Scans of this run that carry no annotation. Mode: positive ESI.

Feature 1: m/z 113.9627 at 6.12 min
-----
113.0305=0.25
113.0707=0.23
113.9600=0.07
114.0156=0.41
114.0912=1.00
-----

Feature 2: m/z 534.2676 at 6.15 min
-----
187.0252=0.13
207.1784=0.06
214.9819=0.07
253.1405=0.04
258.2007=0.07
265.0607=0.08
271.0062=0.05
274.9514=0.09
276.9362=0.10
277.1836=0.06
294.9745=0.06
302.1436=0.05
308.8063=0.09
311.3160=0.06
314.9937=0.05
315.1797=0.06
353.0570=0.08
353.0766=0.07
366.0775=0.35
367.0823=0.19
369.0287=0.04
369.0620=0.06
369.2084=0.07
381.0754=0.06
489.3623=0.06
492.8138=0.07
531.2347=0.05
534.2678=1.00
-----

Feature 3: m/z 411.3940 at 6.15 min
-----
110.0674=0.17
163.0780=0.35
185.0280=0.24
238.9174=0.17
240.9157=0.13
256.2632=0.16
256.9280=0.13
258.9349=0.21
264.2585=0.12
267.1915=0.24
274.9336=0.15
276.9327=0.21
311.1502=0.09
319.0007=0.10
320.0724=0.23
321.2428=0.13
330.9986=0.18
334.1736=0.14
334.9901=0.14
369.0541=0.11
372.1609=0.17
373.0500=0.11
382.6776=0.20
387.2429=0.26
391.8472=0.17
409.1916=0.12
409.4082=0.16
411.3912=1.00
-----

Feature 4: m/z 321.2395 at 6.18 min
-----
183.1433=0.11
198.1558=0.14
199.0523=0.14
248.9700=0.02
263.1884=0.19
277.2544=0.15
303.1680=0.03
303.2186=0.09
314.8009=0.11
319.2281=0.39
321.2403=1.00
-----

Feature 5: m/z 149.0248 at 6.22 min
-----
121.0218=0.05
121.9654=0.31
132.0025=0.24
140.9520=0.22
149.0220=1.00
-----

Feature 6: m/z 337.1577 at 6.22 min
-----
163.0435=0.12
170.9925=0.16
183.0107=0.13
205.0609=0.12
211.0410=0.12
241.0546=0.11
245.0811=0.11
252.1676=0.16
255.1055=0.11
256.1032=0.17
273.1171=0.25
274.1198=0.11
275.1245=0.13
283.1393=0.12
291.1241=0.74
296.1338=0.35
296.9704=0.11
298.1335=0.12
300.0609=0.11
303.1875=0.11
307.1422=0.11
309.1412=0.13
314.1397=1.00
316.1515=0.24
316.1986=0.12
335.2256=0.25
335.2630=0.15
337.1560=0.48
-----

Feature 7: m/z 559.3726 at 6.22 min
-----
160.0696=0.04
192.0910=0.03
204.1033=0.04
206.0878=0.03
214.0840=0.05
217.1582=0.08
232.0976=0.07
237.0705=0.03
254.8756=0.04
260.1636=0.07
273.1646=0.03
278.1118=0.03
287.1090=0.04
307.2574=0.03
314.2027=0.04
319.1609=0.06
345.1757=0.07
346.1753=0.06
346.2324=0.03
358.1715=0.04
367.2419=0.03
372.2895=0.03
391.1968=0.11
400.2905=0.09
419.3315=0.03
435.8272=0.04
470.2774=0.03
559.3748=1.00
-----

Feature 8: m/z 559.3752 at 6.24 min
-----
130.0843=0.33
133.9699=0.34
186.0925=0.38
198.0955=0.57
207.9464=0.26
232.0959=0.70
237.1105=0.26
242.0107=0.51
260.1653=0.40
268.2283=0.30
285.0799=0.34
291.2353=0.64
301.1505=0.33
305.2357=0.34
307.1200=0.33
308.0391=0.51
309.1683=0.31
319.1691=0.29
371.2736=0.27
372.2852=0.46
391.1850=1.00
421.2293=0.35
439.2562=0.40
491.5890=0.50
497.2578=0.26
513.3809=0.36
535.0422=0.29
550.7799=0.42
-----

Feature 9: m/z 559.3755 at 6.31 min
-----
89.0603=0.15
91.0553=0.12
133.0940=0.10
134.0874=0.12
166.1173=0.12
186.0888=0.09
199.1019=0.09
207.1810=0.15
232.0931=0.22
265.1631=0.09
277.2223=0.10
291.2253=0.09
301.1395=0.13
337.0664=0.09
346.1800=0.11
353.2079=0.09
354.7333=0.09
357.0131=0.11
357.0724=0.11
382.2948=0.10
391.1803=0.23
456.7629=0.14
485.0295=0.14
485.2945=0.09
513.3638=0.10
535.3020=0.09
548.0089=0.09
559.3747=1.00
-----

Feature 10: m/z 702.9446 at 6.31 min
-----
101.0732=0.23
127.1511=0.34
161.0968=0.20
197.0792=0.21
209.0935=0.24
287.1570=0.22
327.2000=0.28
335.2567=0.22
359.1381=0.20
363.1761=0.26
375.1906=0.21
385.2935=0.24
440.1899=0.19
447.2852=0.29
463.2456=0.19
533.0607=0.22
539.0137=0.18
555.0026=0.23
576.2276=0.21
583.2892=0.24
592.0479=0.20
612.0233=0.25
627.7967=0.19
672.4307=0.19
700.4600=0.41
700.5057=0.24
701.4371=0.23
702.9384=1.00
-----

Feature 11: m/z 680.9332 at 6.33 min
-----
133.0901=1.00
171.0266=0.27
177.1092=0.32
193.1583=0.34
223.0574=0.28
234.1768=0.26
255.2566=0.27
265.1624=0.45
282.2805=0.68
289.2549=0.32
291.2354=0.38
315.1866=0.31
319.2323=0.34
329.1922=0.27
341.2545=0.32
380.2272=0.36
383.3325=0.31
458.7405=0.42
516.3856=0.30
541.8094=0.34
594.6749=0.31
607.8177=0.27
614.9518=0.29
639.8459=0.30
640.0618=0.29
670.9295=0.38
678.4565=0.36
680.9352=0.68
-----

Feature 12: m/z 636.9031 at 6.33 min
-----
127.1495=0.62
133.0825=0.46
177.0852=0.67
191.1031=0.46
215.1271=0.55
243.1269=0.49
247.2075=0.80
265.0470=0.55
283.1515=0.48
288.1541=0.54
291.2241=0.91
292.9395=0.48
332.9237=0.47
335.2507=0.58
337.0422=0.53
341.1442=0.46
350.2254=0.48
367.0781=0.58
407.2053=1.00
441.3125=0.74
451.2451=0.69
565.8597=0.49
576.3597=0.56
628.4110=0.56
628.8585=0.54
628.8970=0.52
634.9207=0.67
636.8949=0.95
-----

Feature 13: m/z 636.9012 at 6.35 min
-----
133.0785=0.89
175.0933=0.48
177.0919=0.52
177.1093=1.00
207.1070=0.92
247.2041=0.52
253.1514=0.57
279.9386=0.41
280.9375=0.41
283.1442=0.51
291.2252=0.48
330.1792=0.59
343.2226=0.48
347.0599=0.70
347.2630=0.42
351.2158=0.54
363.2555=0.44
380.4123=0.70
424.0185=0.63
444.0622=0.45
499.1381=0.76
524.2671=0.52
541.1508=0.44
569.0019=0.63
615.1437=0.62
616.1621=0.53
617.0230=0.40
634.9199=0.46
-----

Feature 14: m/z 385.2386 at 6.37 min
-----
85.0995=0.10
101.0330=0.06
145.0254=0.09
147.0294=0.08
179.0859=0.03
216.0230=0.08
243.1698=0.06
264.0635=0.08
267.2739=0.05
278.0974=0.07
281.1734=0.05
284.2643=0.04
293.2117=0.09
301.0197=0.02
307.2082=0.01
339.2126=0.06
340.0119=0.09
350.1447=0.04
357.2036=0.06
363.2573=0.05
365.7046=0.09
367.3264=0.07
383.2132=0.04
385.2417=1.00
-----

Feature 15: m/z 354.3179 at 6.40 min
-----
101.0399=0.16
125.1292=0.23
131.0930=0.06
166.0185=0.14
206.1452=0.11
207.1214=0.06
212.0417=0.14
245.2303=0.05
249.1780=0.08
285.0966=0.10
293.2022=0.13
300.1476=0.05
311.2615=0.11
312.2264=0.10
313.2710=0.07
314.2978=0.08
322.0538=0.10
331.3030=0.57
333.2868=0.09
345.9096=0.03
352.1072=0.06
352.2249=0.12
352.3401=0.05
354.3164=1.00
-----

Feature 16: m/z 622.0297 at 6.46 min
-----
87.0432=0.05
121.0668=0.04
188.9794=0.04
207.1053=0.04
227.9255=0.04
227.9852=0.04
234.0810=0.04
260.0346=0.05
270.9815=0.05
278.1772=0.04
290.0098=0.04
319.2222=0.13
321.2373=0.04
327.2036=0.08
330.9563=0.05
365.1422=0.04
371.2459=0.04
391.9949=0.04
393.9787=0.06
415.9820=0.04
431.9905=0.04
455.9805=0.04
456.9898=0.05
477.9897=0.11
484.3048=0.06
543.0760=0.05
585.0187=0.05
622.0302=1.00
-----

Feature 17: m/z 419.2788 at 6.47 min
-----
92.0557=0.26
143.0470=0.13
161.0608=0.12
179.9753=0.21
205.1229=0.15
269.1019=0.18
269.1399=0.19
275.2022=0.16
275.8509=0.17
283.1488=0.46
331.2241=0.23
337.2076=0.10
341.2665=0.40
342.2783=0.15
343.9448=0.06
351.9819=0.25
373.2125=0.22
385.2732=0.17
395.0652=0.14
395.1130=0.07
398.2252=0.15
403.1144=0.19
403.2866=0.18
417.2940=0.49
419.2796=1.00
-----

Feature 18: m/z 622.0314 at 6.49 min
-----
87.0460=0.05
130.0022=0.04
188.0501=0.04
227.9238=0.10
229.9166=0.03
269.9384=0.06
319.2283=0.11
320.2351=0.04
320.3272=0.03
321.2395=0.40
321.9801=0.04
322.2430=0.09
325.9631=0.04
331.9459=0.10
349.9593=0.04
369.2092=0.08
374.9464=0.04
411.9786=0.04
457.9906=0.03
475.9890=0.04
477.8551=0.04
477.9780=0.04
493.9987=0.04
540.0057=0.08
563.7811=0.04
586.9877=0.05
607.7672=0.04
622.0301=1.00
-----

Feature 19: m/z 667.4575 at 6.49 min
-----
133.0860=0.05
263.1960=0.07
312.1696=0.17
313.1839=0.05
321.2389=0.10
333.9504=0.05
349.8443=0.05
352.1768=0.06
355.1922=0.05
363.2267=0.04
365.2147=0.06
366.2047=0.35
367.2211=0.07
367.2573=0.10
369.2084=1.00
370.2105=0.18
371.2065=0.13
383.2326=0.05
530.0936=0.05
622.0328=0.05
627.7159=0.05
640.6798=0.05
651.5661=0.09
-----

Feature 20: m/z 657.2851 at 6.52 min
-----
268.0438=0.09
286.0546=0.32
454.2427=1.00
455.2451=0.25
456.2426=0.07
-----

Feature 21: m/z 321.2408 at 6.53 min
-----
119.0856=0.45
201.9391=0.35
243.1619=0.31
260.0541=0.37
285.2454=0.49
304.2469=0.38
319.2355=1.00
-----

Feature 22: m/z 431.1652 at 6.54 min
-----
113.9621=0.50
193.9477=0.38
211.9306=0.60
228.1380=0.35
229.9447=0.56
269.1489=0.28
287.1619=0.73
294.1374=0.34
297.2794=0.34
305.1781=0.43
321.1845=0.40
349.1133=0.61
353.1776=0.32
368.1263=0.27
369.2133=0.40
385.1382=1.00
385.2691=0.33
387.0555=0.41
389.3119=0.35
391.2613=0.28
395.2839=0.34
403.1487=0.70
408.1506=0.62
409.1466=0.64
410.1589=0.59
426.1631=0.58
427.1641=0.44
429.3159=0.67
-----

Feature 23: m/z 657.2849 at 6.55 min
-----
268.0436=0.09
286.0538=0.32
454.2424=1.00
455.2446=0.27
456.2395=0.06
-----

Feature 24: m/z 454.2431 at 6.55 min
-----
117.9666=0.04
173.0035=0.07
212.0190=0.07
230.1518=0.04
239.2425=0.04
240.0492=0.08
246.8625=0.05
268.0456=0.22
286.0530=0.89
287.0551=0.12
289.0588=0.05
340.1603=0.04
351.1514=0.08
369.1586=0.23
373.1792=0.04
374.1630=0.05
392.1624=0.04
392.2007=0.04
410.3414=0.04
454.2409=1.00
-----

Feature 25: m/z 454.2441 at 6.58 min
-----
125.9918=0.37
157.0773=0.21
174.1360=0.23
212.0164=0.49
235.2036=0.20
255.2275=0.23
263.0298=0.16
268.0436=0.39
286.0533=0.63
305.2531=0.18
334.7895=0.17
336.1945=0.16
339.1437=0.18
351.1475=0.27
371.1795=0.21
373.2262=0.19
381.3153=0.30
385.2622=0.20
387.1692=0.24
388.1924=0.25
392.1778=0.45
422.2486=0.18
437.3004=0.18
440.3518=0.23
451.2638=0.26
451.4193=0.23
452.3794=0.17
454.2378=1.00
-----

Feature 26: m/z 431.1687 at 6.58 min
-----
142.1023=0.53
165.0335=0.42
178.9982=0.33
207.1035=0.42
229.9427=0.35
237.0995=0.27
239.0408=0.32
245.1175=0.43
283.1575=0.48
287.1713=0.88
306.1895=0.30
313.1970=0.35
321.2456=0.58
354.1815=0.28
367.1232=0.77
371.1548=0.47
371.1888=1.00
372.1786=0.27
389.1507=0.39
390.1469=0.32
391.0995=0.31
391.1395=0.27
394.2123=0.30
403.1369=0.43
408.1578=0.42
409.1469=0.48
424.9907=0.29
429.3241=0.34
-----

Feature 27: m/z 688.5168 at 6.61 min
-----
87.0458=0.95
106.0719=0.66
133.0833=0.70
177.0894=1.00
195.0990=0.73
213.2207=0.89
256.8883=0.77
282.2792=0.55
284.0393=0.58
319.2177=0.86
323.2278=0.63
364.1845=0.58
390.2668=0.77
399.1892=0.56
413.2365=0.74
414.2718=0.63
415.0994=0.89
425.1110=0.73
444.2092=0.62
445.4191=0.63
448.0411=0.67
452.0042=0.99
509.5617=0.66
622.2218=0.92
637.0674=0.87
647.3666=0.88
672.0295=0.85
673.3605=0.61
-----

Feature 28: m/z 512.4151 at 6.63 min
-----
113.0584=0.22
133.0881=0.36
145.9343=0.25
170.2024=0.26
205.9776=0.14
225.0887=0.17
233.1788=0.27
265.1647=0.15
267.1881=0.24
271.1371=0.18
281.2442=0.15
323.1443=0.18
338.0136=0.14
359.8106=0.13
361.2398=0.29
369.2281=0.13
373.1295=0.14
406.3429=0.13
425.1738=0.14
429.3190=0.28
448.2383=0.13
450.1329=0.17
469.1612=0.28
471.2723=0.18
495.3827=1.00
496.3370=0.14
497.9165=0.22
512.4163=0.52
-----

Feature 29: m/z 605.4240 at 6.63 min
-----
117.0891=0.12
183.1254=0.22
205.1048=0.19
231.1747=0.15
235.1642=0.11
247.9499=0.14
263.2019=0.22
265.1076=0.19
266.0232=0.21
280.9543=0.22
305.2890=0.14
306.2531=0.15
321.2372=1.00
322.2244=0.32
325.2415=0.13
331.0263=0.14
341.2101=0.19
343.2201=0.11
377.2742=0.18
400.2144=0.14
416.2531=0.19
417.0590=0.17
451.2349=0.19
460.1392=0.15
563.0917=0.14
564.3673=0.12
602.3418=0.17
605.4203=0.54
-----

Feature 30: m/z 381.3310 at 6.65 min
-----
137.0535=0.05
147.1146=0.06
189.0381=0.03
194.0787=0.04
194.9462=0.04
195.1253=0.03
201.0322=0.05
202.8741=0.03
250.0952=0.03
264.0632=0.03
274.1278=0.04
291.1862=0.05
306.2226=0.07
317.2346=0.04
321.2601=0.05
322.2420=0.04
322.9471=0.04
339.0994=0.03
341.2230=0.05
342.2401=0.04
355.2169=0.04
361.1812=0.07
363.3073=0.11
364.3116=0.03
365.2307=0.04
365.2934=0.03
379.2515=0.04
381.3292=1.00
-----

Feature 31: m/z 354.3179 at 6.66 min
-----
97.1001=0.27
111.0805=0.13
129.0736=0.40
183.9595=0.14
194.9828=0.17
232.7634=0.16
240.2732=0.18
251.2452=0.16
254.0950=0.05
263.0983=0.08
269.1986=0.05
311.2042=0.26
313.2903=0.09
331.3027=0.73
331.8345=0.11
332.3192=0.11
333.2962=0.13
347.0059=0.18
352.3056=0.14
352.3480=0.11
354.3181=1.00
-----

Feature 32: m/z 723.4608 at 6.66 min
-----
133.0749=0.12
177.0942=0.06
219.1794=0.09
271.1281=0.09
307.2725=0.08
319.2329=0.06
358.8357=0.06
369.1472=0.06
371.0016=0.07
383.2157=0.08
397.2394=0.07
408.2547=0.08
425.2127=1.00
426.2172=0.50
427.2173=0.06
443.3120=0.06
473.1834=0.11
489.8051=0.06
516.9131=0.07
542.4527=0.07
576.9791=0.06
667.4919=0.06
697.0870=0.07
697.3751=0.06
701.0416=0.07
702.5907=0.06
705.1844=0.08
721.4925=0.08
-----

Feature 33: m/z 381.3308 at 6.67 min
-----
145.0417=0.08
239.0596=0.10
241.0849=0.05
262.0918=0.06
277.1628=0.11
294.1419=0.05
298.7714=0.07
322.2367=0.09
323.7311=0.02
331.9660=0.06
339.2253=0.04
343.2382=0.04
363.3060=0.09
365.2355=0.06
365.3005=0.07
381.3318=1.00
-----

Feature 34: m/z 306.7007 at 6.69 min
-----
107.0680=0.12
151.1507=0.45
173.9862=0.58
174.9617=0.59
184.8065=0.38
187.9655=0.41
203.0199=0.55
204.9854=0.79
217.2241=0.72
221.0971=0.57
233.9781=0.59
239.2022=0.60
241.1278=0.50
245.0416=0.52
247.2117=0.55
255.0298=0.82
258.0190=1.00
259.1393=0.64
260.1421=0.71
261.2502=0.60
264.8835=0.45
267.0934=0.30
276.0193=0.43
304.2969=0.50
-----

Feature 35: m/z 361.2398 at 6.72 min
-----
87.0494=0.63
103.0201=0.77
120.9952=0.63
125.0614=0.58
141.9993=0.60
147.9464=0.44
152.0175=0.55
169.1973=1.00
175.0440=0.43
190.9811=0.40
191.0332=0.37
212.9743=0.46
213.1686=0.63
214.1422=0.40
239.2412=0.60
241.2225=0.53
281.2058=0.60
282.2138=0.46
293.9883=0.47
299.2540=0.44
303.2249=0.26
318.9074=0.17
322.1917=0.44
327.2682=0.11
331.1599=0.39
345.2633=0.47
359.1900=0.52
-----

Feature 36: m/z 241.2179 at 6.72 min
-----
125.1407=0.96
136.0131=0.60
153.1281=0.69
183.2126=1.00
241.2188=0.96
-----

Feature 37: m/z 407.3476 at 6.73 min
-----
83.0850=0.13
125.0049=0.14
169.1934=0.14
184.0717=1.00
264.2724=0.37
264.8517=0.15
265.2769=0.12
281.1941=0.08
293.0194=0.11
319.1508=0.06
338.2450=0.05
338.7894=0.05
344.1774=0.10
345.2740=0.11
352.0720=0.17
359.2783=0.10
368.3929=0.16
373.2971=0.10
379.1488=0.10
385.3571=0.11
390.2518=0.18
391.3292=0.12
399.8542=0.13
400.3428=0.17
405.2601=0.14
-----

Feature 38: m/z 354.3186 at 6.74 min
-----
99.0667=0.15
115.0531=0.12
167.1953=0.16
178.9842=0.06
208.9728=0.16
213.1384=0.12
222.9872=0.11
249.8530=0.11
255.7928=0.15
272.8788=0.10
312.1755=0.16
319.2920=0.18
330.8522=0.06
331.3089=0.56
331.8497=0.06
333.3073=0.07
352.2761=0.15
354.3226=1.00
-----

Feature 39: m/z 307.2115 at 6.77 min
-----
102.9845=0.20
137.0087=0.15
148.1246=0.10
152.1524=0.10
153.0069=0.17
175.1492=0.09
179.0695=0.12
189.1628=0.20
205.0368=0.10
206.1139=0.14
219.1430=0.11
222.1116=0.19
223.1155=0.13
229.1689=0.10
245.0187=0.03
288.0572=0.11
292.2827=0.14
305.2448=0.52
307.2152=1.00
-----

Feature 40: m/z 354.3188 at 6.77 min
-----
169.1266=0.10
179.1735=0.08
193.9778=0.11
194.9280=0.12
232.1013=0.11
237.9555=0.11
263.2317=0.14
295.2759=0.11
311.2602=0.07
313.2894=0.21
318.2517=0.11
331.2984=1.00
332.3139=0.22
339.2216=0.08
352.2901=0.08
352.3753=0.10
352.6522=0.06
354.3209=0.78
-----

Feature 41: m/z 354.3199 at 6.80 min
-----
93.0359=0.10
99.0632=0.39
103.0506=0.11
115.0788=0.06
118.0234=0.26
127.0989=0.24
151.1488=0.28
197.2256=0.24
279.2452=0.24
295.2165=0.25
295.2878=0.29
298.0444=0.28
301.7974=0.19
304.8173=0.07
310.3461=0.17
312.1678=0.21
331.3040=0.94
331.3877=0.06
332.3013=0.24
336.2340=0.18
338.1512=0.12
343.2342=0.40
352.3124=0.28
354.3180=1.00
-----

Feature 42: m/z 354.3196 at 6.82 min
-----
101.0398=0.18
111.1144=0.16
113.0739=0.14
121.0692=0.21
123.0796=0.22
165.1637=0.14
167.1051=0.12
227.1046=0.12
240.0597=0.18
251.2658=0.24
259.3188=0.14
293.1802=0.16
295.2744=0.22
311.2952=0.19
313.3045=0.21
315.2941=0.13
321.2535=0.10
331.2019=0.14
331.3003=1.00
331.3883=0.05
332.3026=0.04
333.2202=0.21
336.3215=0.24
352.3185=0.32
354.3157=0.93
-----

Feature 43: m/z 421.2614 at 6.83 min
-----
85.0117=0.26
105.0080=0.13
113.0599=0.17
145.0320=0.46
175.0417=0.83
177.0289=0.18
177.0920=0.14
184.0737=0.29
188.0936=0.25
199.0431=0.29
216.0670=0.18
217.0493=0.47
225.1806=0.16
226.9979=0.13
235.0634=0.55
264.2860=0.17
295.1402=0.15
303.1433=0.22
310.1332=0.13
341.2850=0.14
361.2419=1.00
368.1809=0.14
374.2484=0.20
376.0023=0.19
379.1641=0.19
403.2505=0.36
404.2416=0.30
419.2324=0.16
-----

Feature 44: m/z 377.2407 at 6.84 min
-----
102.9849=0.11
113.1377=0.07
119.0145=1.00
120.9949=0.68
127.1456=0.05
139.0064=0.73
178.0171=0.05
191.0390=0.38
203.8972=0.06
209.0523=0.06
257.8463=0.04
307.1863=0.18
308.1976=0.07
334.1777=0.05
341.2723=0.04
-----

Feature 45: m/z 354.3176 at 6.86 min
-----
95.0787=0.23
97.1031=0.17
99.0627=0.81
147.0799=0.17
149.0955=0.21
177.1592=0.22
194.9844=0.21
203.1761=0.15
225.1887=0.14
244.2165=0.24
246.2370=0.12
251.2686=0.13
257.0688=0.12
263.2414=0.23
281.2043=0.10
295.2567=0.13
297.1885=0.13
313.1814=0.17
313.2964=0.23
316.0499=0.14
331.3039=0.91
332.3104=0.23
333.2910=0.20
339.2849=0.32
349.3199=0.14
350.3051=0.12
352.3175=0.29
354.3154=1.00
-----

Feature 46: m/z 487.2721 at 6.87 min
-----
110.0732=0.13
163.0755=0.14
164.0852=0.23
179.1156=0.12
187.0917=0.11
209.1162=0.15
223.0376=0.22
231.0645=0.11
247.0929=0.18
263.1522=0.15
273.8052=0.15
288.0070=0.11
403.2256=0.11
404.0508=0.12
416.3485=0.06
426.2524=0.16
443.0853=0.11
456.3428=0.11
465.0023=0.16
465.2975=0.09
469.3061=0.11
469.7508=0.25
471.2193=0.06
480.0822=0.19
485.1128=1.00
485.1705=0.10
485.2928=0.10
487.2650=0.32
-----

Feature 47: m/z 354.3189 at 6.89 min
-----
109.0645=0.32
109.0998=0.36
113.0569=0.23
129.0705=0.28
132.0885=0.30
156.1400=0.33
167.1781=0.36
168.1126=0.23
209.1878=0.29
237.1313=0.27
246.2207=0.26
253.2771=0.27
263.2011=0.24
264.2402=0.22
265.1398=0.24
285.1851=0.26
287.8219=0.25
293.2488=0.34
315.1842=0.31
328.4071=0.23
331.3069=0.69
332.2179=0.31
332.3039=0.29
333.2266=0.47
339.2487=0.34
339.2932=0.24
352.3188=1.00
354.3185=1.00
-----

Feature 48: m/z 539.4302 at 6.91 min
-----
97.1040=0.16
99.0770=0.10
109.0995=0.12
115.0719=0.09
117.0920=0.10
151.0720=0.12
161.1375=0.09
183.1556=0.09
204.0499=0.10
225.1415=0.10
228.1458=0.10
277.9329=0.10
281.2093=1.00
282.2205=0.17
286.1797=0.10
289.1987=0.09
293.2361=0.09
304.1852=0.11
323.2386=0.13
379.3162=0.12
460.0599=0.09
495.3739=0.15
503.1851=0.11
516.8625=0.10
517.4127=0.11
519.3839=0.15
523.4818=0.17
537.3774=0.36
-----

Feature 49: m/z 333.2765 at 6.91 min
-----
85.1025=0.12
89.0626=0.08
93.0692=0.09
101.0571=0.15
123.1159=0.07
124.0174=0.09
145.0309=0.08
149.0260=0.36
167.0435=0.10
169.1907=0.06
182.8738=0.05
199.1685=0.05
211.2016=0.02
212.9201=0.06
229.1902=0.08
236.1200=0.07
242.2207=0.09
293.1964=0.05
297.2339=0.06
315.2499=0.04
325.8118=0.04
333.2769=1.00
-----

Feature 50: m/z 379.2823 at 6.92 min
-----
113.0674=0.14
141.1624=0.13
142.9451=0.05
177.0179=0.24
178.0204=0.09
185.1584=0.08
186.0996=0.07
193.2028=0.08
195.0352=0.23
214.0667=0.09
238.0049=0.09
260.0352=0.12
298.8955=0.04
331.1519=0.07
337.2518=0.05
338.7980=0.09
339.2203=0.06
358.2268=0.08
359.1694=0.12
362.1901=0.07
362.9298=0.09
363.2250=0.27
363.3017=0.09
364.2439=0.07
367.2426=0.08
377.0761=0.07
377.3026=0.06
379.2834=1.00
-----

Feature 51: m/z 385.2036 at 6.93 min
-----
143.0111=0.13
169.0887=0.14
177.9215=0.05
191.1767=0.12
233.2317=0.13
251.1000=0.12
253.0859=0.14
286.2543=0.02
303.1799=0.11
304.1826=0.18
309.1887=0.12
344.2739=0.10
349.3051=0.12
360.3364=0.13
362.2050=0.18
365.3330=0.11
367.2614=0.14
371.2568=0.11
383.2322=0.29
383.3288=0.12
385.2055=1.00
-----

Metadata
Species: Homo sapiens
MS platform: maXis
Preparation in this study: Saliva extracted with methanol-water (4:1); reverse-phase C18 LC-MS/MS, positive electrospray ionisation, maXis QTOF; features processed with MZmine2 and GNPS.
Dentition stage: Mixed
Material: saliva
Clinical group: severe dental caries
Extract: methanol-water (4:1)
Method: C18 reverse phase, ESI positive, maXis
Title: Children Saliva
Tags: Saliva Childhood Caries Health
Accession: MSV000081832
